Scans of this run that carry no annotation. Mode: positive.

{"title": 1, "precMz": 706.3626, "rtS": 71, "mass_to_charge": [706.3631,622.3416,623.3455,431.2401,624.3430,500.2615,644.0120,622.0267,358.1471,210.1348,273.0890,609.1375,501.2657,274.0980], "RelativeIntensity": [100.0,13.8,4.9,2.4,1.6,1.5,1.2,1.1,0.9,0.8,0.7,0.6,0.6,0.5]}

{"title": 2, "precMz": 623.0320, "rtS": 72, "mass_to_charge": [623.0321,540.0040,477.9857,558.0150,475.9890,393.9633,455.9825,413.9708,415.9668,331.9440,541.0062,351.9511,289.9312,457.9774,290.9156,291.9260,478.9825,395.9603,559.0162,269.9236,353.9480,329.9471], "RelativeIntensity": [100.0,95.6,37.1,31.8,21.1,21.0,18.8,14.6,13.3,10.3,9.2,8.5,6.6,5.7,4.5,4.5,4.4,4.3,4.2,4.2,4.2,3.8]}

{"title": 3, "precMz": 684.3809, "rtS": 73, "mass_to_charge": [276.1100,248.1134,403.2158,530.3199,164.0851,277.1129,404.2187,249.1167,531.3246,156.0791,128.0816,446.2962,224.1492,165.0885,121.0385,278.1151,405.2211,283.1893], "RelativeIntensity": [100.0,96.7,62.4,27.3,25.9,17.9,17.1,13.1,9.7,9.0,4.1,3.6,2.9,2.5,2.4,2.2,2.1,2.1]}

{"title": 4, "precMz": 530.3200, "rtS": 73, "mass_to_charge": [248.1134,164.0855,276.1101,249.1174,403.2161,277.1115,156.0785,165.0877,404.2223,530.3192,224.1472,128.0810,250.1169], "RelativeIntensity": [100.0,57.6,51.6,15.3,12.8,10.9,5.0,4.7,4.7,3.6,2.7,2.6,2.2]}

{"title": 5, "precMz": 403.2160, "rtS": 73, "mass_to_charge": [164.0850,248.1127,165.0881,309.1623,121.0370,325.1360,276.1082,307.1249,249.1155,190.0676,115.9324,164.9622,327.1760,149.0585,400.2731,310.1644,119.0589,247.9161,156.0769,163.0772,206.9544,133.9427], "RelativeIntensity": [100.0,36.6,14.6,10.7,8.6,6.4,6.1,6.1,5.4,5.4,4.8,4.3,3.5,3.3,3.1,3.0,2.8,2.6,2.3,2.2,2.1,2.0]}

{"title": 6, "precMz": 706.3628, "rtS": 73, "mass_to_charge": [706.3631,622.3401,623.3431,431.2410,624.3384,622.0273,277.1431,644.0048,500.2682,437.1796], "RelativeIntensity": [100.0,13.7,4.2,2.1,1.9,0.9,0.8,0.7,0.7,0.6]}

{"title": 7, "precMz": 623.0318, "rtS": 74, "mass_to_charge": [623.0316,540.0038,477.9848,558.0146,393.9633,475.9890,455.9838,413.9710,415.9662,331.9442,541.0062,351.9500,289.9305,457.9787,353.9464,269.9234,395.9615,478.9857,373.9572,329.9477,290.9153,559.0189], "RelativeIntensity": [100.0,89.7,32.6,29.3,21.8,19.7,18.7,13.8,12.5,11.3,9.9,8.0,6.8,6.4,4.4,4.2,4.2,4.1,3.9,3.8,3.7,3.6]}

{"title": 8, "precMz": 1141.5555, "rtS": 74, "mass_to_charge": [1141.5536,1113.5601,1114.5630,793.3721,765.3738,1115.5679,1044.4998,794.3729,349.1786,766.3763,668.3226,295.1648,321.1826,1016.5056,252.1185,1045.5040,663.3251,890.4172,696.3170,947.4515,418.2379,669.3168], "RelativeIntensity": [100.0,32.5,18.2,9.8,8.7,7.2,5.1,4.3,4.3,4.1,3.8,3.6,3.5,3.4,3.2,3.0,2.7,2.7,2.5,2.3,2.2,2.1]}

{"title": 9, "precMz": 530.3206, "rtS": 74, "mass_to_charge": [248.1126,276.1093,164.0850,403.2167,249.1169,277.1128,224.1483,165.0890,404.2187,156.0775,530.3236,121.0406,190.0655], "RelativeIntensity": [100.0,52.0,51.8,15.7,15.3,8.1,5.9,5.9,4.0,4.0,3.9,2.5,2.1]}

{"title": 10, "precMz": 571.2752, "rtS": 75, "mass_to_charge": [321.1811,349.1777,418.2385,172.0914,497.2171,322.1844,70.0315,252.1192,383.1809,350.1795,514.2455,224.1221,419.2439,446.2336,395.1645,317.1183,498.2176,515.2941,451.2267,334.6530,182.0618,543.2939], "RelativeIntensity": [100.0,63.3,41.8,30.0,21.1,20.2,19.7,15.3,14.9,13.6,12.6,12.5,12.3,11.7,9.7,8.0,6.4,6.0,5.6,5.6,5.2,5.1]}

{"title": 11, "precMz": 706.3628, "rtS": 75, "mass_to_charge": [706.3630,622.3383,623.3445,624.3483,500.2643,431.2399,590.2430,175.0075,298.0966,190.1061,437.1867,273.0890,584.2370,665.2124], "RelativeIntensity": [100.0,11.7,5.4,1.6,1.4,1.2,1.1,1.0,0.9,0.8,0.8,0.7,0.6,0.6]}

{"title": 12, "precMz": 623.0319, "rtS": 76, "mass_to_charge": [623.0323,540.0042,477.9863,558.0151,393.9636,475.9900,455.9836,413.9713,415.9664,331.9441,541.0076,351.9518,289.9316,457.9794,269.9232,290.9159,559.0194,353.9472,333.9402,395.9601,478.9835,373.9559], "RelativeIntensity": [100.0,93.9,38.4,30.1,22.5,20.4,19.3,14.8,12.9,11.9,10.1,8.5,7.2,6.2,4.9,4.6,4.3,4.3,4.3,4.2,4.1,3.9]}

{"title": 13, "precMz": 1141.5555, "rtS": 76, "mass_to_charge": [1141.5552,1113.5596,1114.5619,793.3724,765.3763,1115.5635,349.1790,1044.5017,766.3813,1016.5026,668.3206,794.3734,663.3262,890.4245,321.1821,1045.5081,696.3165,295.1643,947.4448,446.2342,919.4504,1017.4990], "RelativeIntensity": [100.0,31.9,20.0,11.0,7.7,7.2,6.6,6.3,4.4,4.3,4.2,4.2,3.7,3.5,3.1,3.0,2.9,2.9,2.7,2.4,2.3,2.1]}

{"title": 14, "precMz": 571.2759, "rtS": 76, "mass_to_charge": [321.1823,349.1779,418.2376,172.0907,322.1851,70.0317,446.2348,252.1208,497.2168,350.1786,383.1806,395.1650,514.2418,224.1229,419.2387,181.0773,317.1177,498.2170,334.6516,295.1668,543.2859,155.0596], "RelativeIntensity": [100.0,74.7,36.6,29.5,20.5,19.1,15.5,14.3,13.9,12.8,11.4,10.8,10.5,9.2,9.1,7.0,6.8,6.6,6.6,6.2,5.9,5.5]}

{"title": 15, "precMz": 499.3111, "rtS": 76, "mass_to_charge": [499.3105,345.2048,361.2020,497.2937,346.2096,362.2043,359.1856,343.1908,363.2073,321.2057], "RelativeIntensity": [100.0,14.1,13.9,5.1,3.3,3.0,0.9,0.9,0.7,0.5]}

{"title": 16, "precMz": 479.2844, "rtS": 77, "mass_to_charge": [479.2835,343.1895,168.0805,185.1083,344.1913,136.0505,339.2180,323.2211,477.2701,153.0791,169.0838,324.2250,345.1973,340.2195,127.0855], "RelativeIntensity": [100.0,21.8,6.4,5.2,4.9,3.8,3.2,2.8,1.5,1.3,0.8,0.8,0.7,0.6,0.5]}

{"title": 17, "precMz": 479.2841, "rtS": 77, "mass_to_charge": [479.2839,343.1897,344.1928,168.0804,185.1085,136.0505,323.2213,477.2678,339.2195,345.1957,153.0790], "RelativeIntensity": [100.0,24.0,4.7,4.2,2.9,2.8,1.8,1.6,1.5,0.6,0.6]}

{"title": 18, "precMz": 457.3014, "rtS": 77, "mass_to_charge": [168.0804,185.1083,321.2064,136.0509,322.2094,153.0793,169.0839,186.1121,137.0544,109.0731,289.1789], "RelativeIntensity": [100.0,53.7,53.2,49.4,12.9,12.3,10.9,6.2,4.7,2.5,2.4]}

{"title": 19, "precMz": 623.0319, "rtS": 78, "mass_to_charge": [623.0316,540.0042,477.9856,558.0146,475.9903,393.9638,455.9825,413.9704,415.9664,331.9436,541.0057,351.9518,289.9314,457.9784,395.9600], "RelativeIntensity": [100.0,81.2,29.7,27.1,16.2,16.1,14.1,11.9,10.9,8.8,8.7,7.3,5.2,4.8,3.6]}

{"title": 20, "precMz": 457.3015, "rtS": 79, "mass_to_charge": [168.0805,136.0508,185.1085,321.2067,153.0791,169.0838,322.2098,186.1116,137.0546,109.0730,289.1787,95.0557,108.0524], "RelativeIntensity": [100.0,50.3,50.3,45.6,12.6,10.5,10.3,6.2,5.0,2.6,2.4,2.3,2.2]}

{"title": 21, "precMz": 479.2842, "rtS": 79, "mass_to_charge": [479.2841,343.1897,344.1931,477.2689,168.0804,185.1090,136.0509,323.2228,339.2187,341.1728,345.1963], "RelativeIntensity": [100.0,22.4,5.0,2.3,1.8,1.2,0.8,0.7,0.6,0.6,0.5]}

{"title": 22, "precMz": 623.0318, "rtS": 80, "mass_to_charge": [623.0316,540.0039,477.9854,558.0151,393.9637,475.9894,455.9832,415.9669,413.9711,331.9438,541.0065,351.9515,289.9307,457.9780,353.9471,478.9831,395.9605,269.9235], "RelativeIntensity": [100.0,90.5,34.7,29.2,20.8,19.3,17.5,12.8,12.2,10.3,9.7,7.3,5.8,5.5,3.9,3.8,3.8,3.7]}

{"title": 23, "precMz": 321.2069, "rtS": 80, "mass_to_charge": [168.0800,136.0510,185.1090,169.0846,153.0788,137.0541,108.0535,81.0373,186.1130,321.2059,93.0403,109.0741,150.0692,95.0550,140.0827,79.0227], "RelativeIntensity": [100.0,76.0,16.7,10.0,8.5,6.7,5.4,3.1,3.1,2.5,2.4,2.4,2.2,2.2,2.2,2.0]}

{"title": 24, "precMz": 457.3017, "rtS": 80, "mass_to_charge": [168.0805,136.0510,185.1087,321.2067,153.0793,169.0838,322.2098,186.1118,137.0545,109.0727,289.1785], "RelativeIntensity": [100.0,51.8,49.0,43.5,11.5,11.3,10.3,5.8,4.9,2.9,2.3]}

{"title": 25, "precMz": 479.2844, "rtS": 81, "mass_to_charge": [479.2839,343.1898,344.1932,477.2670,168.0806,341.1722,185.1090,136.0506,323.2204,345.1939,339.2175], "RelativeIntensity": [100.0,24.0,5.0,2.4,1.5,1.0,1.0,0.8,0.8,0.6,0.6]}

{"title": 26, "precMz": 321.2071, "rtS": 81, "mass_to_charge": [168.0804,136.0508,185.1080,153.0788,137.0561,169.0821,108.0528,81.0389,67.0209,95.0554,109.0729,93.0384,91.0234,108.0155], "RelativeIntensity": [100.0,85.4,22.8,8.8,8.4,7.3,6.0,5.2,4.7,2.6,2.6,2.5,2.5,2.4]}

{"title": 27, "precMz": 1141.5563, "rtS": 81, "mass_to_charge": [1141.5537,1113.5598,1114.5615,765.3733,793.3731,1115.5641,1044.5031,479.2872,766.3788,794.3716,349.1785,696.3080,295.1645,321.1835,890.4183,252.1211,1016.5038,947.4505,418.2360,446.2395,668.3177,697.3210], "RelativeIntensity": [100.0,32.3,28.1,12.7,9.9,9.5,8.9,7.2,5.7,5.3,4.5,4.5,4.4,3.9,3.8,3.6,3.3,3.1,3.0,2.8,2.5,2.4]}

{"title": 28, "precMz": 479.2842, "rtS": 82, "mass_to_charge": [479.2841,343.1899,344.1926,477.2675,168.0803,341.1749,185.1073], "RelativeIntensity": [100.0,21.5,4.8,2.6,0.9,0.6,0.6]}

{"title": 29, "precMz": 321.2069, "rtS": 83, "mass_to_charge": [168.0804,136.0509,185.1080,169.0828,108.0520,137.0551,153.0787,67.0187,81.0371,321.2061,93.0395,108.0154,95.0558], "RelativeIntensity": [100.0,77.1,14.1,9.8,8.3,6.6,6.0,3.3,2.6,2.3,2.2,2.2,2.1]}

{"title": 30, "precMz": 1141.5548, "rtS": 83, "mass_to_charge": [1141.5547,1113.5631,1114.5586,479.2836,1044.4996,1115.5720,765.3783,793.3630,349.1805,794.3713,1016.4993,663.3257,668.3243,669.3262,600.3127,766.3708,1045.4951,321.1795,480.2829,1116.5634,1017.5052,571.2708], "RelativeIntensity": [100.0,33.2,23.2,10.4,9.8,9.2,8.1,7.8,5.1,4.3,3.9,3.8,3.8,3.4,3.3,3.3,3.1,3.0,2.9,2.8,2.5,2.4]}

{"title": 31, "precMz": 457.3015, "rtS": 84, "mass_to_charge": [168.0805,185.1085,136.0508,321.2065,153.0793,169.0838,322.2097,186.1116,137.0544,109.0735,95.0557,108.0524,289.1793], "RelativeIntensity": [100.0,51.5,51.1,47.0,13.0,11.7,10.8,6.6,5.0,3.0,2.6,2.4,2.1]}

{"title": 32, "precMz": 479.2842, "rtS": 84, "mass_to_charge": [479.2840,343.1897,344.1936,477.2694,341.1743,345.1956], "RelativeIntensity": [100.0,22.8,5.3,3.5,1.1,0.5]}

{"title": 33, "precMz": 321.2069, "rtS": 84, "mass_to_charge": [168.0803,136.0510,185.1080,137.0544,153.0790,169.0829,95.0552,108.0522,321.2047,150.0682,109.0715,108.0161,140.0809,93.0404,81.0383], "RelativeIntensity": [100.0,79.2,18.4,9.3,6.2,6.0,4.6,4.2,3.4,3.1,2.7,2.5,2.2,2.2,2.0]}

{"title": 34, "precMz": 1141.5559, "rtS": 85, "mass_to_charge": [1141.5555,1113.5629,479.2858,1114.5591,793.3741,480.2902,1115.5597,765.3708,794.3766,1044.4941,766.3735,890.4263,349.1769,713.1621,948.4553,696.3104,947.4500,477.2644,891.4404,1016.5026,1045.5035,1017.4945], "RelativeIntensity": [100.0,36.1,25.7,17.7,11.8,9.7,9.6,8.3,7.3,6.0,4.7,4.7,4.5,4.4,4.2,4.1,4.1,3.9,3.9,3.8,3.8,3.5]}

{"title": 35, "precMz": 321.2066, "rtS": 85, "mass_to_charge": [168.0803,136.0510,185.1078,137.0554,169.0842,108.0518,153.0784,95.0546,109.0735,93.0389,81.0377,107.0572,67.0189,105.0396,79.0219,321.2052,91.0270,70.0306,319.2133], "RelativeIntensity": [100.0,83.5,19.3,11.8,9.7,8.8,8.3,6.2,4.9,4.5,4.5,3.4,3.1,2.4,2.3,2.3,2.3,2.3,2.1]}

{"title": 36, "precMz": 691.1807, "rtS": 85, "mass_to_charge": [215.0677,198.0394,211.0362,239.0331,453.1240,200.0193,691.1812,435.1084,193.0239,199.0408,216.0697,86.0648,455.1275,477.0970,182.0072,121.0742,180.0276,212.0378,417.1564,238.0480,449.1017,451.0967], "RelativeIntensity": [100.0,93.4,65.4,39.4,28.5,22.9,20.0,13.8,13.8,11.5,10.9,10.7,9.5,8.8,8.6,7.6,7.1,6.8,6.0,5.6,5.5,5.5]}

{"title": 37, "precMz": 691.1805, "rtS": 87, "mass_to_charge": [198.0395,215.0676,211.0358,239.0330,200.0193,453.1247,691.1815,435.1093,86.0654,193.0241,216.0706,199.0413,182.0068,212.0389,180.0276,449.1006,477.0970,121.0747,454.1272,455.1259,129.9706,417.1543], "RelativeIntensity": [100.0,97.3,80.2,37.9,30.5,24.1,18.5,14.4,13.1,12.5,9.2,9.1,8.9,8.9,7.6,7.0,6.6,6.5,5.8,5.8,5.7,5.7]}

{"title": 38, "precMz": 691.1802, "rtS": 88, "mass_to_charge": [198.0394,215.0674,211.0358,239.0330,200.0191,453.1244,691.1805,193.0239,435.1100,86.0649,199.0418,212.0393,180.0281,216.0702,182.0064,449.1026,121.0742,455.1292,129.9702,238.0491,477.0974,451.0980], "RelativeIntensity": [100.0,93.3,86.6,40.8,29.1,23.9,17.4,16.9,14.8,14.1,12.6,9.5,9.1,9.0,8.4,7.5,6.8,6.4,6.2,6.0,5.7,5.2]}

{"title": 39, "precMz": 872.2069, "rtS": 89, "mass_to_charge": [776.2083,872.2062,836.2292,777.2109,778.2081,837.2333,838.2276,812.1815,814.1846,779.2062,410.0739,813.1884,815.1819,839.2327,780.2058,479.2852,732.2162,581.0740,389.1049,852.2148,200.0189,412.0685], "RelativeIntensity": [100.0,97.0,62.1,38.9,38.9,30.9,25.2,21.5,17.1,12.1,8.1,7.9,7.0,6.5,4.7,4.2,4.1,4.0,3.7,3.5,3.4,3.2]}

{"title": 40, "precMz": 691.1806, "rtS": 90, "mass_to_charge": [198.0397,215.0671,211.0357,239.0331,200.0197,453.1255,691.1811,193.0242,199.0418,435.1104,216.0703,86.0653,182.0063,455.1273,449.1016,454.1251,180.0274,212.0398,121.0743,238.0493,477.0974,417.1529], "RelativeIntensity": [100.0,89.1,87.3,37.6,30.0,22.4,14.3,14.1,12.4,11.8,10.1,9.5,8.8,7.5,7.4,7.3,6.6,6.6,6.5,5.5,5.3,4.8]}

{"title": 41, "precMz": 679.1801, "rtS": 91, "mass_to_charge": [201.0507,184.0229,621.1378,585.1594,121.0744,401.0877,623.1349,164.0850,357.0955,290.1256,383.0775,393.0729,157.0552,385.0901,587.1579,395.0699,622.1382,679.1782,213.0505,586.1631,421.0685,441.1195], "RelativeIntensity": [100.0,70.1,67.4,57.8,49.7,49.5,49.4,39.1,38.7,38.6,38.3,34.7,33.8,30.6,27.3,22.4,21.7,20.5,19.7,18.1,17.6,16.4]}

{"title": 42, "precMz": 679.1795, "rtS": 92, "mass_to_charge": [201.0506,184.0225,121.0742,621.1365,401.0869,585.1581,623.1332,357.0945,383.0773,164.0846,393.0726,290.1268,157.0553,385.0904,213.0515,587.1559,586.1606,99.0148,421.0689,395.0687,679.1795,622.1376], "RelativeIntensity": [100.0,72.5,55.0,54.8,53.0,50.5,42.0,40.9,36.9,34.7,32.7,30.2,29.6,27.2,20.6,20.3,18.9,18.6,17.5,17.4,15.6,14.5]}

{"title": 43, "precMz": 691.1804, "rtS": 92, "mass_to_charge": [215.0671,198.0393,211.0356,239.0328,453.1239,200.0197,691.1793,193.0239,435.1104,86.0651,199.0410,212.0385,216.0713,455.1299,449.0993,180.0267,182.0059,477.0977,121.0741,417.1546,240.0363,454.1284], "RelativeIntensity": [100.0,98.6,82.0,38.3,27.8,25.0,19.6,17.0,12.9,11.7,10.8,9.7,9.6,9.4,9.2,8.3,8.1,6.9,6.4,6.2,5.7,5.5]}

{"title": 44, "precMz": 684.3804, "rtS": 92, "mass_to_charge": [164.0851,290.1265,99.0144,201.0507,403.2163,530.3207,184.0233,623.1345,291.1309,121.0746,165.0892,401.0877,587.1580,262.1286,383.0763,395.0695,305.1740,359.0927,531.3232,625.1315,624.1367,224.1477], "RelativeIntensity": [100.0,96.2,37.7,26.3,25.7,25.5,21.8,19.1,18.3,13.7,12.5,12.2,12.0,10.8,10.6,9.7,9.3,9.2,9.1,8.7,8.6,8.6]}

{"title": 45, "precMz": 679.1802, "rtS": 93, "mass_to_charge": [201.0505,184.0228,121.0746,621.1351,585.1594,401.0878,623.1326,383.0769,357.0938,290.1266,164.0852,157.0554,393.0721,385.0897,395.0705,213.0522,587.1562,421.0677,586.1619,441.1219,201.0154,679.1810], "RelativeIntensity": [100.0,75.0,52.2,50.7,49.0,48.9,42.9,39.2,38.0,36.5,35.4,34.9,29.2,28.4,20.7,20.5,19.4,19.0,16.7,16.6,16.1,15.9]}

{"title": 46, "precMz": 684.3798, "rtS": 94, "mass_to_charge": [290.1264,164.0851,99.0150,201.0512,403.2145,184.0228,530.3206,623.1343,291.1294,121.0749,401.0896,165.0888,587.1566,395.0688,383.0758,359.0919,624.1361,305.1748,262.1303,531.3245,159.0524,625.1329], "RelativeIntensity": [100.0,95.0,35.3,23.4,21.0,19.8,19.4,15.6,15.4,13.9,11.3,11.1,11.0,10.2,10.0,9.5,9.0,8.8,8.1,7.4,7.0,6.7]}

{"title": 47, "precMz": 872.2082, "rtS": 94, "mass_to_charge": [872.2091,776.2081,836.2297,837.2339,838.2275,777.2094,778.2079,812.1823,839.2310,779.2059,814.1835,813.1835,815.1891,424.0899,840.2297,595.0884,479.2831,214.0352,816.1780,426.0796,732.2184,566.1523], "RelativeIntensity": [100.0,71.2,68.2,32.8,32.0,27.7,25.0,15.1,9.7,9.3,8.1,5.1,4.9,4.7,3.6,3.6,3.0,2.8,2.6,2.5,2.5,2.4]}

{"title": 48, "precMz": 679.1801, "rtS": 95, "mass_to_charge": [201.0505,184.0222,621.1357,121.0743,401.0880,585.1602,357.0961,164.0858,623.1348,290.1266,383.0768,157.0550,393.0734,385.0912,587.1579,213.0516,622.1406,99.0149,395.0704,421.0668,201.0141,586.1629], "RelativeIntensity": [100.0,70.5,58.7,55.1,54.1,50.7,41.4,39.9,37.7,37.5,32.0,30.1,29.5,28.7,23.6,20.9,19.6,19.1,19.1,16.2,15.7,15.2]}

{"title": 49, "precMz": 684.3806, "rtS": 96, "mass_to_charge": [164.0850,290.1260,99.0148,403.2159,201.0505,530.3209,291.1293,184.0229,623.1346,121.0745,165.0879,395.0708,401.0889,383.0750,587.1542,305.1736,262.1287,624.1387,531.3207,157.0558,224.1489,159.0524], "RelativeIntensity": [100.0,92.2,32.5,23.3,23.2,23.0,19.2,17.1,16.0,13.4,12.9,12.2,11.6,9.6,9.5,8.3,7.7,7.7,6.7,6.6,6.4,6.4]}

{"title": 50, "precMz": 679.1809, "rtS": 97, "mass_to_charge": [201.0508,184.0230,585.1594,621.1376,401.0880,121.0745,623.1335,383.0757,164.0853,157.0552,357.0944,393.0728,385.0912,290.1261,213.0523,587.1567,622.1367,586.1600,441.1213,421.0686,395.0684,201.0138], "RelativeIntensity": [100.0,92.9,68.2,61.3,58.4,55.8,46.5,44.9,43.6,40.6,39.2,38.0,31.5,29.6,28.4,28.1,23.6,20.7,20.1,18.1,17.9,17.4]}

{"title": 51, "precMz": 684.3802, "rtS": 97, "mass_to_charge": [164.0852,290.1266,99.0147,530.3193,201.0507,623.1324,403.2168,184.0227,121.0748,291.1291,401.0882,587.1564,383.0764,305.1741,165.0890,100.0831,359.0943,624.1378,625.1281,395.0691,224.1489,262.1300], "RelativeIntensity": [100.0,99.5,37.6,22.3,21.1,19.7,19.5,17.3,16.2,14.7,11.6,10.3,9.9,9.8,9.6,9.4,9.2,9.0,8.9,8.6,8.0,7.7]}

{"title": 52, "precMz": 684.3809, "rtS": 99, "mass_to_charge": [164.0852,290.1263,99.0145,201.0510,530.3221,623.1312,184.0221,403.2158,291.1309,121.0738,587.1581,395.0674,401.0891,625.1293,262.1292,100.0831,624.1379,165.0886,383.0739,357.0926,359.0917,213.0506], "RelativeIntensity": [100.0,87.8,37.2,28.2,24.0,20.0,19.5,18.3,16.7,14.8,12.7,11.2,11.0,10.6,10.3,9.9,9.6,9.2,9.1,8.4,7.5,7.0]}

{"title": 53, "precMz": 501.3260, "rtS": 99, "mass_to_charge": [374.2220,501.3261,375.2241,276.1797,392.3077,376.2305,119.0596,147.0926,221.1332,499.3068,411.1263,343.1779,403.2894,85.0332,181.0727,387.2604], "RelativeIntensity": [100.0,48.7,16.2,9.3,7.3,6.2,3.9,3.5,3.4,3.0,2.7,2.6,2.5,2.2,2.1,2.1]}

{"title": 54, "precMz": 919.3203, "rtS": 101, "mass_to_charge": [100.0828,883.3415,919.3182,885.3429,884.3433,101.0856,198.0408,351.0354,886.3397,521.3032,877.3109,539.1001,541.1107,575.0729,622.0282], "RelativeIntensity": [100.0,29.4,23.4,17.5,13.4,6.8,5.0,4.3,4.2,2.9,2.8,2.6,2.5,2.4,2.0]}

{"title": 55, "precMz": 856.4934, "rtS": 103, "mass_to_charge": [357.1721,405.1418,452.3432,358.1738,484.2756,272.1146,406.1450,325.2378,453.3485,853.2607,532.2469,854.2612,244.1189,794.2357,533.2460,485.2779,243.1536,292.0875,182.0979,793.2449,116.0432,213.1404], "RelativeIntensity": [100.0,37.7,25.5,24.9,23.1,10.1,9.8,7.8,7.6,7.6,7.6,7.2,6.1,5.5,5.0,4.9,4.9,4.9,4.3,3.1,3.1,3.0]}

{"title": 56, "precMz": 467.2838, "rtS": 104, "mass_to_charge": [467.2830,345.2059,331.1890,346.2067,329.1732,105.0406,332.1916,400.2550,414.2685,385.1373,119.0585,307.1044,343.1781], "RelativeIntensity": [100.0,16.0,8.3,4.3,3.0,3.0,2.6,2.1,1.7,1.5,1.4,1.3,1.3]}

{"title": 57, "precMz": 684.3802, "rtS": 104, "mass_to_charge": [164.0852,290.1266,99.0143,291.1302,165.0884,262.1291,417.2321,418.2366,263.1321,248.1133], "RelativeIntensity": [100.0,78.6,19.1,15.4,13.8,13.6,12.5,3.5,2.4,2.2]}

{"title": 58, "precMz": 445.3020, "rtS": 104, "mass_to_charge": [168.0805,136.0507,185.1085,323.2235,309.2060,169.0830,153.0793,186.1116,324.2277,307.1902,310.2073,137.0544,303.1809,319.1362,291.1989,108.0506,118.0366], "RelativeIntensity": [100.0,72.4,58.2,25.5,23.1,14.6,10.4,6.7,6.1,5.9,4.7,2.9,2.8,2.7,2.4,2.4,2.0]}

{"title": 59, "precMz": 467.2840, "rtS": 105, "mass_to_charge": [467.2835,345.2067,331.1911,329.1738,346.2106,105.0403,332.1877,343.1786,393.0739,414.2700,100.0881,330.1753,382.2371,385.1412,148.0132,465.2716], "RelativeIntensity": [100.0,15.9,10.2,5.2,4.1,3.2,2.1,1.9,1.4,1.3,1.0,0.9,0.8,0.8,0.8,0.8]}

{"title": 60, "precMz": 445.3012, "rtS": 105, "mass_to_charge": [168.0804,136.0508,185.1081,309.2063,323.2225,153.0781,169.0836,137.0539,307.1909,324.2253,186.1108,310.2095,303.1828,308.1930,108.0513,154.0834], "RelativeIntensity": [100.0,66.5,61.1,22.1,19.4,15.3,13.3,6.8,6.2,4.8,4.7,3.5,2.7,2.7,2.6,2.4]}

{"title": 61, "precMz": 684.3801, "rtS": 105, "mass_to_charge": [164.0849,290.1264,99.0149,291.1295,417.2323,165.0884,262.1298,418.2338], "RelativeIntensity": [100.0,86.8,21.7,15.4,14.4,11.9,10.5,4.0]}

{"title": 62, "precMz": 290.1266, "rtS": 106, "mass_to_charge": [164.0840,99.0145,165.0892,149.0627], "RelativeIntensity": [100.0,33.3,17.5,5.7]}

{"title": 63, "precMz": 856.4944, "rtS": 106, "mass_to_charge": [357.1717,405.1398,452.3420,484.2760,358.1747,406.1426,532.2437,453.3485,244.1157,325.2408,272.1164,485.2837,292.0903,156.0797,854.2598,467.2854,537.3950,359.1799,100.0838,853.2618,121.0401,243.1536], "RelativeIntensity": [100.0,35.0,29.0,22.6,19.3,9.2,9.1,8.2,7.3,7.3,6.4,5.5,5.0,4.2,4.1,4.0,3.7,3.3,3.2,3.1,3.0,3.0]}

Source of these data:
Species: Moorena bouillonii
Acquired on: impact HD
Sample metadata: extract: dichloromethane-methanol (2:1); shrimp association: shrimp; setting: Guam; material: cyanobacterial biomass; latitude and longitude as deposited: 13.25 N, 144.65 E
Study: Moorena bouillonii extracts
MassIVE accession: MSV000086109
